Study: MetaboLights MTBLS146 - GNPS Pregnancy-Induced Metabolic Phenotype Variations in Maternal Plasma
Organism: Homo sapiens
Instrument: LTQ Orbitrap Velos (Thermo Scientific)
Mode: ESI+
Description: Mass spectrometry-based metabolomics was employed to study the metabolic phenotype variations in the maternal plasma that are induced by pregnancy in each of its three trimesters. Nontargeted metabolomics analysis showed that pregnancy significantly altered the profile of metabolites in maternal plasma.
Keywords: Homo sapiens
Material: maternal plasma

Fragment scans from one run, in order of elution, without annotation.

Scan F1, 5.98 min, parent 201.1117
dominant [>60%]: 129.074 183.072 | major [25-60%]: 111.089 | minor [5-25%]: 147.087 169.035 | trace [<5%]: 101.060 153.081 155.048 165.136 172.951

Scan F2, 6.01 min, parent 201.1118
dominant [>60%]: 129.062 183.079 | major [25-60%]: 111.069 | minor [5-25%]: 147.058 169.051 | trace [<5%]: 101.087 155.004 165.127 173.111

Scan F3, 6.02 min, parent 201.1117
dominant [>60%]: 129.046 183.102 | major [25-60%]: 111.095 | minor [5-25%]: 101.074 147.102 169.069 | trace [<5%]: 155.027 165.095 173.170

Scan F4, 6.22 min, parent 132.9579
dominant [>60%]: 89.005 | minor [5-25%]: 87.098 91.057 97.110 101.053 115.038 | trace [<5%]: 73.056 90.099 116.065

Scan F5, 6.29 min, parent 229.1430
dominant [>60%]: 211.161 | major [25-60%]: 129.104 147.107 | minor [5-25%]: 111.095 193.129 | trace [<5%]: 141.126

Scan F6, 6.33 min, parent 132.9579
dominant [>60%]: 88.941 | minor [5-25%]: 86.112 87.024 88.012 97.070 101.074 105.079 114.984 | trace [<5%]: 73.057 90.019

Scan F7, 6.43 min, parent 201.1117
dominant [>60%]: 129.066 183.137 | major [25-60%]: 111.074 | minor [5-25%]: 147.039 169.050 | trace [<5%]: 101.099 145.183 157.106 165.190

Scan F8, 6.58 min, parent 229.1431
dominant [>60%]: 211.135 | major [25-60%]: 129.101 147.060 | minor [5-25%]: 111.080 193.123 | trace [<5%]: 83.111 141.126 142.089

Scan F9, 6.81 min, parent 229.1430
dominant [>60%]: 211.120 | major [25-60%]: 129.102 147.056 | minor [5-25%]: 111.075 141.098 193.102 | trace [<5%]: 101.102 142.106

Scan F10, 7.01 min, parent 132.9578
dominant [>60%]: 89.027 | minor [5-25%]: 88.055 97.060 101.108 105.099 115.017 | trace [<5%]: 90.113 91.087 116.065

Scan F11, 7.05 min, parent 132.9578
dominant [>60%]: 89.026 | minor [5-25%]: 87.067 88.063 97.109 101.065 105.102 115.100 | trace [<5%]: 90.047 91.111

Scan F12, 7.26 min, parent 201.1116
dominant [>60%]: 129.055 183.082 | major [25-60%]: 111.086 | minor [5-25%]: 147.081 | trace [<5%]: 101.075 153.090 155.050 165.089 169.004 173.127

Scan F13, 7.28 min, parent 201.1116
dominant [>60%]: 129.068 183.097 | major [25-60%]: 111.110 | minor [5-25%]: 147.101 | trace [<5%]: 101.101 155.124 157.039 165.162 169.070 173.083

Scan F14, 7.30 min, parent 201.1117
dominant [>60%]: 129.057 183.107 | major [25-60%]: 111.081 | minor [5-25%]: 147.173 | trace [<5%]: 153.168 155.061 165.076 168.998 173.059

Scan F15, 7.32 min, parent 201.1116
dominant [>60%]: 129.051 183.075 | major [25-60%]: 111.070 | minor [5-25%]: 147.040 | trace [<5%]: 101.087 155.050 165.097 169.003

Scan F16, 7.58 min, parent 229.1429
dominant [>60%]: 211.148 | major [25-60%]: 129.102 147.089 | minor [5-25%]: 111.063 193.115 | trace [<5%]: 101.137 141.131 187.186

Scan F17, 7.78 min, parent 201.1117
dominant [>60%]: 129.052 183.121 | major [25-60%]: 111.072 | minor [5-25%]: 101.064 147.008 168.999 | trace [<5%]: 155.100 157.082 165.081 173.143

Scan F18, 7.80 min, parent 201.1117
dominant [>60%]: 129.078 183.076 | major [25-60%]: 111.091 | minor [5-25%]: 147.097 169.008 | trace [<5%]: 101.102 153.120 155.015 157.001 165.067 173.056

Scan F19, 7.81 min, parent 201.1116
dominant [>60%]: 129.045 183.095 | major [25-60%]: 111.081 | minor [5-25%]: 147.039 169.119 | trace [<5%]: 101.132 155.009 157.034 165.108 173.051

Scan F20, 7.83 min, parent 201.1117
dominant [>60%]: 129.082 183.139 | major [25-60%]: 111.086 | minor [5-25%]: 147.074 | trace [<5%]: 101.111 155.125 157.012 165.183 169.011

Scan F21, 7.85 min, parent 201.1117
dominant [>60%]: 129.035 183.050 | major [25-60%]: 111.077 | minor [5-25%]: 147.059 169.011 | trace [<5%]: 101.108 155.023 156.982 159.163 165.097

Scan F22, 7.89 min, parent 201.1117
dominant [>60%]: 129.074 183.078 | major [25-60%]: 111.084 | minor [5-25%]: 147.075 169.011 | trace [<5%]: 101.105 155.004 157.023 165.116 173.103

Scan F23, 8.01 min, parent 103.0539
dominant [>60%]: 85.045 | minor [5-25%]: 60.067 71.016 74.049 | trace [<5%]: 73.081 77.106 86.091

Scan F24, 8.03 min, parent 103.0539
dominant [>60%]: 85.066 | minor [5-25%]: 71.059 84.013 | trace [<5%]: 56.062 86.111

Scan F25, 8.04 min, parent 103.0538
dominant [>60%]: 85.085 | trace [<5%]: 55.987 73.090

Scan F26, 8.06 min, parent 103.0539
dominant [>60%]: 85.049 | minor [5-25%]: 59.036 71.093 84.048 | trace [<5%]: 56.043 57.033 74.086 75.111 77.055 86.117

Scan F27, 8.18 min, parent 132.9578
dominant [>60%]: 88.968 | major [25-60%]: 101.039 | minor [5-25%]: 86.123 87.068 88.034 97.039 105.036 | trace [<5%]: 90.087 91.075 104.039

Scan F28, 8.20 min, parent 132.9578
dominant [>60%]: 88.970 | major [25-60%]: 101.001 | minor [5-25%]: 87.067 88.079 90.080 105.090 | trace [<5%]: 97.036 115.112

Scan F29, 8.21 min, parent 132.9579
dominant [>60%]: 88.981 | major [25-60%]: 101.030 | minor [5-25%]: 88.056 105.082 115.024 | trace [<5%]: 90.022 91.128 97.088

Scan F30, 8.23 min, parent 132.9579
dominant [>60%]: 89.008 | major [25-60%]: 101.058 | minor [5-25%]: 87.063 88.122 105.111 115.079 | trace [<5%]: 73.081 89.984 91.115 97.114

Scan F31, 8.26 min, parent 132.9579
dominant [>60%]: 88.996 | major [25-60%]: 101.069 | minor [5-25%]: 88.078 105.129 | trace [<5%]: 90.086

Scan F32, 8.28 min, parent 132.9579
dominant [>60%]: 89.037 | major [25-60%]: 101.075 | minor [5-25%]: 87.119 88.110 105.119 | trace [<5%]: 90.015 91.104 115.109

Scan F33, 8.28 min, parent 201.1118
dominant [>60%]: 129.102 183.135 | major [25-60%]: 111.115 | minor [5-25%]: 147.137 155.057 169.068 | trace [<5%]: 157.015 171.066 173.209

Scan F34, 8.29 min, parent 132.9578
dominant [>60%]: 88.979 | major [25-60%]: 101.022 | minor [5-25%]: 86.112 87.078 88.092 105.088 115.039 | trace [<5%]: 90.036

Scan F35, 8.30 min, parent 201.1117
dominant [>60%]: 129.089 183.119 | major [25-60%]: 111.109 | minor [5-25%]: 147.061 155.067 169.052 | trace [<5%]: 101.120 157.046 165.092 170.995 173.155

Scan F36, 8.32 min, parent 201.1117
dominant [>60%]: 129.071 183.103 | major [25-60%]: 111.090 | minor [5-25%]: 147.102 155.060 169.048 | trace [<5%]: 101.120 153.149 157.034 165.142 170.996 173.083

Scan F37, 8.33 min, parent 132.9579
dominant [>60%]: 88.953 | major [25-60%]: 100.989 | minor [5-25%]: 86.088 87.048 88.096 105.115 | trace [<5%]: 89.961

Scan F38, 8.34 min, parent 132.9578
dominant [>60%]: 88.995 | major [25-60%]: 101.005 | minor [5-25%]: 86.098 87.082 88.029 105.043 | trace [<5%]: 89.975 91.000 97.100 115.036

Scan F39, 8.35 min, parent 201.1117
dominant [>60%]: 129.094 183.097 | major [25-60%]: 111.100 | minor [5-25%]: 147.054 155.046 170.993 | trace [<5%]: 101.084 153.090 157.086 165.059 169.057 173.056

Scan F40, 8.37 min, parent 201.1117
dominant [>60%]: 129.052 183.124 | major [25-60%]: 111.086 | minor [5-25%]: 147.124 155.046 171.016 | trace [<5%]: 101.110 157.095 165.142 169.031

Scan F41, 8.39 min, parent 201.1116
dominant [>60%]: 129.066 183.113 | minor [5-25%]: 111.072 147.080 155.052 169.090 171.012 | trace [<5%]: 101.105 157.077 165.112 172.088 173.081

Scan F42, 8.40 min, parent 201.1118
dominant [>60%]: 129.090 183.082 | major [25-60%]: 111.095 | minor [5-25%]: 147.083 155.109 169.042 170.991 | trace [<5%]: 157.018 165.208 173.114

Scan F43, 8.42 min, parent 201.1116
dominant [>60%]: 129.046 183.075 | major [25-60%]: 111.058 | minor [5-25%]: 147.099 155.035 168.997 171.028 | trace [<5%]: 101.094 157.018 165.166 173.059

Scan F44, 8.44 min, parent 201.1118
dominant [>60%]: 129.044 183.100 | major [25-60%]: 111.080 | minor [5-25%]: 147.049 155.039 169.029 171.072 | trace [<5%]: 101.093 156.993 165.170 173.082

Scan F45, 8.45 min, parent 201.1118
dominant [>60%]: 129.085 183.088 | major [25-60%]: 111.076 | minor [5-25%]: 147.067 155.036 169.034 171.006 | trace [<5%]: 101.096 157.033 172.000 173.176

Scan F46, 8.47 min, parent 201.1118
dominant [>60%]: 129.049 183.097 | major [25-60%]: 111.058 | minor [5-25%]: 147.026 155.019 169.014 170.986 | trace [<5%]: 157.112 165.126 172.040 173.124

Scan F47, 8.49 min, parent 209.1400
dominant [>60%]: 131.071 | major [25-60%]: 132.071 149.049 | minor [5-25%]: 103.100 104.102 107.093 150.051

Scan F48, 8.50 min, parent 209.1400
dominant [>60%]: 131.101 | major [25-60%]: 132.071 149.090 | minor [5-25%]: 103.135 104.135 107.132 150.089

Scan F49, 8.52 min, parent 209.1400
dominant [>60%]: 131.081 | major [25-60%]: 132.047 149.066 | minor [5-25%]: 103.089 104.117 150.048 | trace [<5%]: 107.093 108.069 191.060

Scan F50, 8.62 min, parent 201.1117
dominant [>60%]: 129.073 183.104 | major [25-60%]: 111.096 | minor [5-25%]: 147.141 155.053 169.060 170.983 | trace [<5%]: 153.148 157.022 165.151 172.072 173.101

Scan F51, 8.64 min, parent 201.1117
dominant [>60%]: 129.064 183.120 | major [25-60%]: 111.111 | minor [5-25%]: 147.107 155.061 169.082 171.013 | trace [<5%]: 145.119 157.023 165.153 173.159

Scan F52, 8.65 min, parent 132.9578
dominant [>60%]: 88.976 | major [25-60%]: 101.071 | minor [5-25%]: 87.090 88.039 105.066 | trace [<5%]: 90.009 91.101 97.097 115.049

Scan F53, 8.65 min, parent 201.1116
dominant [>60%]: 129.081 183.118 | major [25-60%]: 111.100 | minor [5-25%]: 147.188 155.080 169.016 171.020 | trace [<5%]: 101.077 153.105 157.026 165.121 173.118

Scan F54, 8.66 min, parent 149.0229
dominant [>60%]: 121.008 | minor [5-25%]: 107.092 117.013 131.075

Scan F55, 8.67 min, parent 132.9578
dominant [>60%]: 88.998 | major [25-60%]: 100.998 | minor [5-25%]: 86.111 87.076 88.037 105.069 | trace [<5%]: 89.975 97.089 115.084

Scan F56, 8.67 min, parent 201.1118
dominant [>60%]: 129.087 183.103 | major [25-60%]: 111.084 | minor [5-25%]: 147.093 155.062 169.036 171.032 | trace [<5%]: 157.020 165.093 173.084

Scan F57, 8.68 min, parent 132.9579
dominant [>60%]: 88.960 | major [25-60%]: 100.994 | minor [5-25%]: 86.122 87.074 88.052 105.088 | trace [<5%]: 89.986 91.012

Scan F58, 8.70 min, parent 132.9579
dominant [>60%]: 88.964 | major [25-60%]: 101.008 | minor [5-25%]: 87.058 87.991 105.083 | trace [<5%]: 90.015 91.058 97.090 115.089

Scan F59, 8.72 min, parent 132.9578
dominant [>60%]: 89.016 | major [25-60%]: 101.081 | minor [5-25%]: 115.151 | trace [<5%]: 90.078 91.062

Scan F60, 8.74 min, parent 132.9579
dominant [>60%]: 88.961 | major [25-60%]: 101.017 | minor [5-25%]: 87.109 88.029 105.142 | trace [<5%]: 90.031 97.079 115.104

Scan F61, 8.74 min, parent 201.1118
dominant [>60%]: 129.068 183.096 | major [25-60%]: 111.090 | minor [5-25%]: 147.069 155.030 169.036 | trace [<5%]: 101.122 153.086 156.992 170.990 173.111

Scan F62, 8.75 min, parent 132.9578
dominant [>60%]: 88.955 | major [25-60%]: 101.028 | minor [5-25%]: 87.048 88.031 105.066 | trace [<5%]: 89.970 91.120 97.095 115.064

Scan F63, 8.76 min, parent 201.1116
dominant [>60%]: 129.085 183.145 | major [25-60%]: 111.070 | minor [5-25%]: 147.047 155.029 169.028 | trace [<5%]: 101.112 153.128 157.042 165.162 171.022 173.066 184.090 186.145

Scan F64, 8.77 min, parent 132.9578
dominant [>60%]: 88.985 | major [25-60%]: 101.045 | minor [5-25%]: 86.107 87.087 88.063 105.059 115.044 | trace [<5%]: 89.976 91.044 97.052

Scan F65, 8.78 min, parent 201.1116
dominant [>60%]: 129.074 183.150 | major [25-60%]: 111.117 | minor [5-25%]: 147.067 155.080 169.073 | trace [<5%]: 101.126 153.122 156.896 171.109 173.186 184.133 186.087

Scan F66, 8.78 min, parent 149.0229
dominant [>60%]: 121.038 | minor [5-25%]: 107.065 117.059 131.082 | trace [<5%]: 93.101 119.045

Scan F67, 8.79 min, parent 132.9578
dominant [>60%]: 88.964 | major [25-60%]: 101.019 | minor [5-25%]: 86.092 87.069 88.035 105.029 | trace [<5%]: 90.008 115.003

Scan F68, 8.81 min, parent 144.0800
dominant [>60%]: 98.097 112.107 | major [25-60%]: 84.110 117.094 126.137 127.154 | minor [5-25%]: 100.037 101.085 102.058 111.106 115.122 129.156 | trace [<5%]: 113.147 114.080

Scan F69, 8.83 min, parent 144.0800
dominant [>60%]: 84.053 98.125 112.114 117.125 126.110 | major [25-60%]: 100.948 116.108 127.119 | minor [5-25%]: 85.105 100.004 102.054 111.128 113.056 128.080

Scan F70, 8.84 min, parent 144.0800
dominant [>60%]: 117.157 127.040 | major [25-60%]: 101.110 126.112 | minor [5-25%]: 108.143 111.123 115.094 122.165 | trace [<5%]: 59.026

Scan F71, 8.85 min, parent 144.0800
dominant [>60%]: 117.129 127.082 | major [25-60%]: 112.092 | minor [5-25%]: 101.043 115.101 126.105 | trace [<5%]: 71.101 102.082

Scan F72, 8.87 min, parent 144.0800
dominant [>60%]: 117.137 | major [25-60%]: 129.094 | minor [5-25%]: 90.102 100.012 102.019 113.131 115.018 118.063 | trace [<5%]: 74.089 88.100

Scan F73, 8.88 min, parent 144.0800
dominant [>60%]: 112.142 117.160 127.130 | major [25-60%]: 99.074 101.005 | minor [5-25%]: 71.036 85.086 100.103 111.022 118.135 128.122 | trace [<5%]: 104.127

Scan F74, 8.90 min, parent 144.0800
dominant [>60%]: 117.157 127.150 | major [25-60%]: 99.086 | minor [5-25%]: 85.075 100.000 101.090 102.010 | trace [<5%]: 118.061

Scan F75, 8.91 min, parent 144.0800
dominant [>60%]: 117.140 127.061 | major [25-60%]: 126.168 | minor [5-25%]: 85.041 88.120 99.069 100.059 101.025 102.069 113.143 114.007 115.021 | trace [<5%]: 70.071 81.031

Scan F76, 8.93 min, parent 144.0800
dominant [>60%]: 101.062 126.073 | major [25-60%]: 99.126 116.158 117.117 | minor [5-25%]: 113.088 129.110

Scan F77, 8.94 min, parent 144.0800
dominant [>60%]: 112.087 127.074 | major [25-60%]: 84.084 99.123 116.146 121.848 | minor [5-25%]: 101.056 102.078 103.097 114.955 117.151 121.086 126.076 129.020

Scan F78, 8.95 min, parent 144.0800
dominant [>60%]: 127.119 | major [25-60%]: 112.094 | minor [5-25%]: 85.067 88.124 100.991 113.052 116.059 126.152 | trace [<5%]: 100.006 115.034 127.978

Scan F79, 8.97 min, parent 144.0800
dominant [>60%]: 112.146 127.043 | major [25-60%]: 98.126 99.028 101.009 | minor [5-25%]: 85.120 100.114 102.131 109.081 111.145 113.102 115.099 117.155

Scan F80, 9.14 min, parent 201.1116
dominant [>60%]: 129.115 183.123 | major [25-60%]: 111.122 | minor [5-25%]: 147.106 169.086 | trace [<5%]: 101.121 153.140 155.198 157.144 165.113 171.083 173.136 186.148

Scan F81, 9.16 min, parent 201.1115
dominant [>60%]: 129.036 183.080 | major [25-60%]: 111.066 | minor [5-25%]: 147.093 169.023 173.132 | trace [<5%]: 101.115 153.200 155.014 156.971 165.142 170.999 184.103 186.155

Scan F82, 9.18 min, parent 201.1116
dominant [>60%]: 129.090 183.085 | minor [5-25%]: 111.095 147.081 169.058 | trace [<5%]: 101.121 155.132 157.115 165.141 170.958 172.124 173.081 184.108 186.184

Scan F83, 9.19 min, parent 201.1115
dominant [>60%]: 129.061 183.131 | major [25-60%]: 111.124 | minor [5-25%]: 147.165 169.111 | trace [<5%]: 101.106 155.063 157.194 159.193 171.089 173.077 186.207

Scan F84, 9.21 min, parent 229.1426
dominant [>60%]: 211.175 | major [25-60%]: 129.103 147.089 | minor [5-25%]: 193.209 197.048 | trace [<5%]: 83.105 141.118 183.135 201.161

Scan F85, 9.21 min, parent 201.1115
dominant [>60%]: 129.077 183.044 | major [25-60%]: 111.032 | minor [5-25%]: 147.062 169.041 | trace [<5%]: 101.069 145.062 153.042 155.114 157.138 159.160 170.887 173.105 186.120

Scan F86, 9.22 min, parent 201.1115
dominant [>60%]: 129.111 183.106 | minor [5-25%]: 111.118 147.118 169.152 | trace [<5%]: 153.182 155.121 157.097 165.088 171.057 173.070 186.142

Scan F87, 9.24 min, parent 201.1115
dominant [>60%]: 129.073 183.121 | minor [5-25%]: 111.082 147.083 169.109 | trace [<5%]: 145.036 155.037 157.103 165.055 171.016 173.034 186.091

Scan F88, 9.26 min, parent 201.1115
dominant [>60%]: 129.062 183.101 | major [25-60%]: 111.098 | minor [5-25%]: 147.085 155.057 169.030 | trace [<5%]: 101.095 145.151 157.037 165.173 171.009 173.100 186.178

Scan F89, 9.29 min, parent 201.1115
dominant [>60%]: 129.069 183.076 | minor [5-25%]: 111.076 147.060 169.040 170.972 173.125 | trace [<5%]: 145.146 153.150 155.119 156.961 165.081 186.071

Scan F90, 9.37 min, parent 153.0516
dominant [>60%]: 121.085 135.081 | major [25-60%]: 125.091 | minor [5-25%]: 93.101 95.102 109.105 139.048 | trace [<5%]: 126.125 136.048

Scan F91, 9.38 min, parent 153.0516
dominant [>60%]: 121.077 135.114 | major [25-60%]: 125.122 | minor [5-25%]: 81.036 111.140 139.118
